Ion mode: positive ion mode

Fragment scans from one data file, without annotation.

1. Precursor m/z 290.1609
Abundant at m/z 86.060	158.100	159.084	274.130	290.161.
Less abundant at m/z 73.047	75.026	87.064	116.053	128.071	145.092	147.066	160.086	170.136	200.111	232.119	235.119	275.131	276.128.
Low abundance at m/z 87.044	115.076	202.090	233.103	288.145.

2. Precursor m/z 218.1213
Abundant at m/z 86.061.
Less abundant at m/z 128.071	202.090.
Low abundance at m/z 87.064	218.121.

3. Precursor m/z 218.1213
Abundant at m/z 86.061.
Less abundant at m/z 87.064	128.071	202.090	218.121.
Low abundance at m/z 159.084	193.068.

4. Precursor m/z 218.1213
Abundant at m/z 86.061.
Less abundant at m/z 87.064	128.071	202.090	218.121.

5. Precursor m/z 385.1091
Abundant at m/z 369.078	385.109.
Less abundant at m/z 73.047	147.066	217.071	295.058	299.071	370.079	371.075.
Low abundance at m/z 75.026	211.001	315.103.

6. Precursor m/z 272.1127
Abundant at m/z 73.047	189.077	205.108.
Less abundant at m/z 103.058	142.068	147.066	157.068	160.079	174.095	190.078	191.074	206.109	217.108.
Low abundance at m/z 117.037	129.073.

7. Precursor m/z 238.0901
Abundant at m/z 222.059.
Less abundant at m/z 223.061	238.090.

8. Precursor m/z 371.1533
Abundant at m/z 281.103	355.122.
Less abundant at m/z 73.047	282.105	356.124	357.121	371.153.

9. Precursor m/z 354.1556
Abundant at m/z 91.055.
Less abundant at m/z 92.058	119.086.
Low abundance at m/z 246.098.

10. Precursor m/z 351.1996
Abundant at m/z 149.024	221.064.
Less abundant at m/z 57.070	71.086	73.047	150.027	177.055	189.055	222.066	223.043	239.074.

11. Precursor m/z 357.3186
Abundant at m/z 57.070	71.086	73.047	85.102	97.102	341.288.
Less abundant at m/z 69.070	81.070	83.086	95.086	97.066	100.039	109.101	111.117	123.117	137.133	145.068	147.066	159.084	173.099	175.115	201.131	205.108	267.269	268.272	342.290	343.289	357.319.

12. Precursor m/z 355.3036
Abundant at m/z 117.037	341.288	355.304.
Less abundant at m/z 71.086	73.047	75.026	97.102	129.037	265.253	342.290.
Low abundance at m/z 55.018	55.055	95.086	118.039	132.060	145.068	267.269.

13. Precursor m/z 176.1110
Abundant at m/z 58.066	160.079	176.111.
Less abundant at m/z 86.097	103.021	147.084	174.070	174.095.
Low abundance at m/z 59.069	140.032	161.081.

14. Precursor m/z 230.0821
Abundant at m/z 58.065	103.058	140.032.
Less abundant at m/z 73.047	160.079	184.040	188.111	214.051.

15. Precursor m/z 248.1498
Abundant at m/z 130.105	158.100.
Less abundant at m/z 131.107	191.092	204.124	232.119	246.134	248.150.
Low abundance at m/z 73.047	159.102	205.125.

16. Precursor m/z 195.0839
Abundant at m/z 105.034	179.053.
Less abundant at m/z 73.047	106.037	180.055	195.084.

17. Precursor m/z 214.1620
Abundant at m/z 124.112	198.131	214.162.
Less abundant at m/z 82.065	83.073	96.081	98.096	125.115	199.133	212.147.

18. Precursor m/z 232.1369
Abundant at m/z 142.087	200.111.
Less abundant at m/z 68.050	73.047	89.042	100.076	101.060	110.060	143.090	159.084	175.079	201.116	216.106	232.137.

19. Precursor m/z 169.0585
Abundant at m/z 155.118	169.058.
Less abundant at m/z 56.062	57.070	124.037	156.121.

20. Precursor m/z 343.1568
Abundant at m/z 327.127.
Less abundant at m/z 73.047	239.056	328.128	329.126	343.157.

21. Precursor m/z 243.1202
Abundant at m/z 73.047	227.089	243.120.
Less abundant at m/z 228.091.
Low abundance at m/z 211.058.

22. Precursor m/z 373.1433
Abundant at m/z 357.112	373.143.
Less abundant at m/z 73.047	254.090	358.113	359.110.

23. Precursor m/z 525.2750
Abundant at m/z 73.047	189.076	191.092	205.108	217.108	231.123	345.173.
Less abundant at m/z 75.026	103.058	129.073	147.066	149.045	183.084	190.077	206.109	207.105	218.109	232.125	255.123	305.142	307.158	308.159	319.157	346.175	347.172	419.192	420.193.
Low abundance at m/z 192.093.
